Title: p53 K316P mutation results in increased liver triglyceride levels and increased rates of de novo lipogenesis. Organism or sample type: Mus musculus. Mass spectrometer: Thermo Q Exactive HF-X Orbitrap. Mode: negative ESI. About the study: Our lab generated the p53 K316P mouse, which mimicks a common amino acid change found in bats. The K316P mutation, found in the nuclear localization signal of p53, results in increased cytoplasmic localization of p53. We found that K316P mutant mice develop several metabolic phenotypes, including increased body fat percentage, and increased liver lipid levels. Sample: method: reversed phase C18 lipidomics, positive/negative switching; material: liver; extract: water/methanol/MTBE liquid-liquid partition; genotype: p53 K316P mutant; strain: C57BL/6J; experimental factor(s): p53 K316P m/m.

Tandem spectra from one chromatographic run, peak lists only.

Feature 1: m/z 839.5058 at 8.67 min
TOP, > 50 %: 279.2319, 281.2481
HIGH, 20–50 %: 60.9843, 84.0082, 89.0826, 267.2588, 389.2841, 419.8289, 521.0404

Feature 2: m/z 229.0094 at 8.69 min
TOP, > 50 %: 229.0094
LOW, ≤ 5 %: 188.9966

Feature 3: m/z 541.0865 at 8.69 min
TOP, > 50 %: 213.0137, 497.0960
MID, 5–20 %: 60.9867, 60.9901, 136.9454, 195.0234, 214.0177

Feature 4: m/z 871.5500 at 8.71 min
TOP, > 50 %: 329.2483, 331.2632
HIGH, 20–50 %: 84.0322, 108.9690, 249.8497, 258.0629, 274.2776

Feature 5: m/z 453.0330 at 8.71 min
TOP, > 50 %: 213.0143, 453.0345
HIGH, 20–50 %: 143.0104
MID, 5–20 %: 60.9858, 60.9892, 239.0103, 380.9578
LOW, ≤ 5 %: 56.9266, 84.9852

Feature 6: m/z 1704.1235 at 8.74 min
TOP, > 50 %: 279.2330, 327.2321
HIGH, 20–50 %: 283.2431, 814.5372
MID, 5–20 %: 132.9559, 302.1891, 341.3666, 504.3143, 1407.7744

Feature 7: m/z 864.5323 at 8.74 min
TOP, > 50 %: 60.9917, 213.0156, 708.6799
HIGH, 20–50 %: 522.3203, 844.1584

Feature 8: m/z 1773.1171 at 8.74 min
TOP, > 50 %: 188.9719, 302.1835, 494.1303, 713.4355, 1208.8676
HIGH, 20–50 %: 160.1085, 192.9666, 198.4605, 284.5749, 374.1481, 400.8415

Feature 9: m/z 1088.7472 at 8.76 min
TOP, > 50 %: 143.1183, 155.0813, 197.1287
HIGH, 20–50 %: 101.0707, 102.9473, 146.9375, 163.9023, 186.1245, 190.9274, 256.2032, 282.1813, 473.5002, 508.3557, 703.6243

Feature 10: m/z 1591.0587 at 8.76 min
TOP, > 50 %: 253.2170
HIGH, 20–50 %: 254.2199, 283.2429, 327.2344
MID, 5–20 %: 123.7197, 172.8403, 176.3049, 224.5171, 259.0799, 304.1646, 328.2354, 450.2640, 760.4897

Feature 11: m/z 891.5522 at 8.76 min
TOP, > 50 %: 112.8436, 120.9757, 175.0721, 300.0158, 307.0168

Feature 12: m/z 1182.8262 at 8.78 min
TOP, > 50 %: 119.1004, 179.1827, 184.9993, 253.7293, 652.1088, 1079.8167

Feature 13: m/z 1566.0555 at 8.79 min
TOP, > 50 %: 279.2329
HIGH, 20–50 %: 277.2170
MID, 5–20 %: 244.2016, 513.5763, 736.4916, 807.4540, 939.0287
LOW, ≤ 5 %: 134.5166, 162.5317, 237.0989, 397.0685

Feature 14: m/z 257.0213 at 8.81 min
TOP, > 50 %: 213.0140
MID, 5–20 %: 60.9930, 60.9962, 121.9048, 182.9543, 188.9966, 197.0032, 211.7848, 216.9899, 228.9886, 231.0253, 236.9977
LOW, ≤ 5 %: 140.9943, 184.0260

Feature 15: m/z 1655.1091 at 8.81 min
TOP, > 50 %: 303.2327
HIGH, 20–50 %: 146.5628, 253.2160, 279.2323, 304.2364, 706.7496, 764.5229
MID, 5–20 %: 127.4072, 129.8207, 187.6704, 189.4467, 416.6265, 507.7885, 727.3293

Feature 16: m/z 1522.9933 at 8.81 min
TOP, > 50 %: 253.2180
HIGH, 20–50 %: 125.9126, 140.0127, 214.1735, 264.8142, 327.2328, 710.7705
MID, 5–20 %: 129.3614, 294.1834

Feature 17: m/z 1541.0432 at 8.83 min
TOP, > 50 %: 253.2170, 327.2336
HIGH, 20–50 %: 283.2429
MID, 5–20 %: 140.0106, 196.0363, 204.3593, 254.2197, 302.1926, 328.2351, 432.2545, 450.2644, 526.9306, 760.4924, 761.4887

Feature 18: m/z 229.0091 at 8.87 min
TOP, > 50 %: 229.0091

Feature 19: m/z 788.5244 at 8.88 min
TOP, > 50 %: 255.2328
HIGH, 20–50 %: 281.2278
MID, 5–20 %: 60.9915, 60.9944, 78.9579, 114.8994, 168.0426, 175.1463, 224.0688, 253.2169, 299.9797, 325.2194, 695.1935

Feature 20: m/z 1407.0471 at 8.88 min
TOP, > 50 %: 253.2179, 303.2328, 627.5005
HIGH, 20–50 %: 764.5187
MID, 5–20 %: 115.1475, 531.8836, 712.5815

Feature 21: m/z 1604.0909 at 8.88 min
TOP, > 50 %: 253.2174, 303.2323
HIGH, 20–50 %: 764.5245
MID, 5–20 %: 166.1777, 217.0221, 912.7870

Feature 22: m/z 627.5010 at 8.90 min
TOP, > 50 %: 627.5013
MID, 5–20 %: 60.9874, 60.9904, 302.2331
LOW, ≤ 5 %: 261.3136, 517.0939

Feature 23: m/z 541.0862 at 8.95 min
TOP, > 50 %: 213.0141, 497.0948
HIGH, 20–50 %: 215.0857
MID, 5–20 %: 60.9013, 60.9043, 132.0186, 145.9578, 195.0233, 215.0594, 255.9777, 257.0042, 321.7505, 356.9885
LOW, ≤ 5 %: 68.9691

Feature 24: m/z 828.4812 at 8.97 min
TOP, > 50 %: 152.9948, 255.2326
HIGH, 20–50 %: 60.9886, 78.9577
MID, 5–20 %: 79.9147, 103.0190, 637.2655

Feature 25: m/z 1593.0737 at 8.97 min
TOP, > 50 %: 279.2331, 327.2328
HIGH, 20–50 %: 280.2362, 283.2448
MID, 5–20 %: 140.0110, 196.0377, 276.2596, 303.2310, 328.2370, 476.2803, 712.3156, 786.5034, 787.5121, 1417.8812

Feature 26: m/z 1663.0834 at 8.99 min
TOP, > 50 %: 241.0125, 255.2333, 303.2349, 857.5207
HIGH, 20–50 %: 152.9956
MID, 5–20 %: 168.9310, 175.7033, 223.0026, 259.0233, 391.2272, 553.2819, 617.3465, 1604.6941, 1622.5132

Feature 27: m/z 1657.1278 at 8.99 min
TOP, > 50 %: 279.2333, 303.2332
HIGH, 20–50 %: 304.2366
MID, 5–20 %: 259.2442, 280.2367, 504.3126, 712.4211, 790.5474, 791.5464
LOW, ≤ 5 %: 157.2863, 168.0423, 189.9365, 224.0688, 416.5494

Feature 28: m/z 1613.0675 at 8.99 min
TOP, > 50 %: 255.2331
HIGH, 20–50 %: 152.9951, 241.0129, 303.2321, 391.2259, 857.5189
MID, 5–20 %: 142.7693, 217.9461, 255.2030, 256.2364, 324.0039, 327.2336, 409.2371, 1262.5485

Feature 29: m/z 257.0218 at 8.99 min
TOP, > 50 %: 213.0141, 257.0250
HIGH, 20–50 %: 216.9905, 217.9366
MID, 5–20 %: 118.0921, 188.9967, 190.9920, 209.0021, 228.9877, 236.9962

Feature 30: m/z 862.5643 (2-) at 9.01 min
TOP, > 50 %: 302.2367, 711.4047
HIGH, 20–50 %: 121.8913, 248.1207, 267.2343, 1494.2506
